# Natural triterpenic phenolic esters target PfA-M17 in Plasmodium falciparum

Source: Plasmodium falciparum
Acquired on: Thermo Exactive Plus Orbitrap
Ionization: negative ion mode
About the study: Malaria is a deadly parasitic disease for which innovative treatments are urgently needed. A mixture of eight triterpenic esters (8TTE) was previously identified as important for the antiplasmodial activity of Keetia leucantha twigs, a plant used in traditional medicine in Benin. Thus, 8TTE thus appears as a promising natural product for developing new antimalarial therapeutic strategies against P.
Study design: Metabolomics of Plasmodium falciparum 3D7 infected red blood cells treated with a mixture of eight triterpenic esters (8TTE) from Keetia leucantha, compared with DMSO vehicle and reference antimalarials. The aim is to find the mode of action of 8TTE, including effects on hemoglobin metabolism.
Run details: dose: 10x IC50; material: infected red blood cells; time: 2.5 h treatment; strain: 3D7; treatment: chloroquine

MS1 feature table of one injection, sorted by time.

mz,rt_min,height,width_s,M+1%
185.042,10.52,1.9e6,4,-
298.162,10.62,6.6e5,98,-
378.185,10.62,4.9e5,98,-
218.138,10.63,2.4e6,11,-
217.001,10.63,2.3e6,12,-
185.042,10.63,2.1e6,11,-
310.168,10.63,1.3e6,39,-
214.185,10.66,5.7e5,16,-
275.201,10.68,1.3e6,79,-
217.001,10.69,2.3e6,2,-
372.169,10.69,3.2e5,76,-
297.186,10.70,8.8e5,92,-
233.102,10.72,1.9e6,15,-
323.027,10.73,5.1e5,7,-
429.367,10.76,8.1e5,57,-
451.350,10.76,5.1e5,68,-
185.042,10.78,2.0e6,7,-
214.185,10.78,6.6e5,10,15
214.186,10.81,4.9e5,3,20
123.021,10.85,5.1e5,70,-
274.201,10.86,1.1e6,137,-
390.284,10.86,1.1e6,66,24
242.175,10.86,9.7e5,75,-
260.112,10.86,5.5e5,48,12
254.175,10.86,3.8e5,79,-
217.001,10.89,2.2e6,4,-
214.185,10.91,6.3e5,4,15
214.185,10.92,6.9e5,10,13
232.118,10.94,1.9e6,29,-
217.002,10.98,2.2e6,41,-
262.164,11.08,7.8e5,40,-
347.038,11.10,4.1e5,6,12
172.097,11.11,2.3e6,20,-
232.118,11.12,2.8e6,11,-
232.118,11.18,3.1e6,3,-
200.165,11.18,2.5e6,5,-
185.042,11.21,1.5e6,3,-
172.097,11.23,2.9e6,6,-
172.097,11.27,3.1e6,2,-
200.165,11.27,2.4e6,19,-
185.042,11.27,1.5e6,46,-
209.058,11.32,1.3e6,17,-
262.128,11.33,1.1e6,32,-
202.107,11.38,5.5e5,31,-
373.305,11.39,1.0e6,121,22
169.047,11.40,2.4e6,13,-
388.269,11.40,1.7e6,33,21
232.118,11.43,3.8e6,20,-
209.058,11.43,1.4e6,6,-
317.056,11.51,6.0e5,8,-
128.951,11.52,3.8e5,3,-
171.065,11.53,5.8e5,7,9
114.092,11.54,1.0e6,30,-
213.037,11.54,3.7e5,45,-
178.079,11.55,5.0e5,43,-
116.928,11.57,2.5e6,3,-
130.943,11.57,1.6e6,3,-
172.900,11.59,2.4e6,2,-
174.898,11.59,2.4e6,2,-
117.055,11.60,8.1e5,34,-
199.058,11.61,3.1e5,38,-
174.898,11.62,3.5e6,3,1
130.943,11.62,2.5e6,6,-
160.935,11.62,8.3e5,8,-
117.928,11.62,5.1e5,7,9
172.900,11.63,3.6e6,3,-
256.901,11.63,3.2e5,5,-
346.054,11.66,4.6e5,5,10
294.253,11.70,1.4e6,8,18
136.076,11.71,5.0e5,7,-
341.315,11.75,5.8e5,6,23
254.175,11.76,3.4e5,11,-
200.165,11.77,2.9e6,23,-
219.086,11.77,1.9e6,89,-
209.058,11.77,1.6e6,41,9
262.128,11.77,1.2e6,26,13
261.037,11.77,7.4e5,5,6
276.216,11.77,7.3e5,10,17
277.128,11.77,6.9e5,41,16
202.107,11.77,6.1e5,26,13
330.227,11.79,5.6e5,7,16
228.159,11.81,7.6e5,187,14
185.006,11.88,1.7e6,6,6
213.037,11.88,1.1e6,6,8
124.985,11.88,7.3e5,6,-
228.995,11.88,6.4e5,4,-
206.988,11.88,4.2e5,6,-
233.096,11.88,3.2e5,10,-
207.013,11.88,3.1e5,5,-
197.078,11.89,2.2e6,6,-
212.128,11.94,9.9e5,6,11
199.021,11.95,5.7e5,6,-
270.170,11.96,7.7e5,410,-
200.164,11.96,2.8e6,4,-
212.165,11.98,3.4e5,346,-
141.053,11.98,3.2e5,95,-
344.242,11.99,1.1e6,13,22
284.222,11.99,4.7e5,10,18
209.040,11.99,4.0e5,68,-
347.169,11.99,3.3e5,22,-
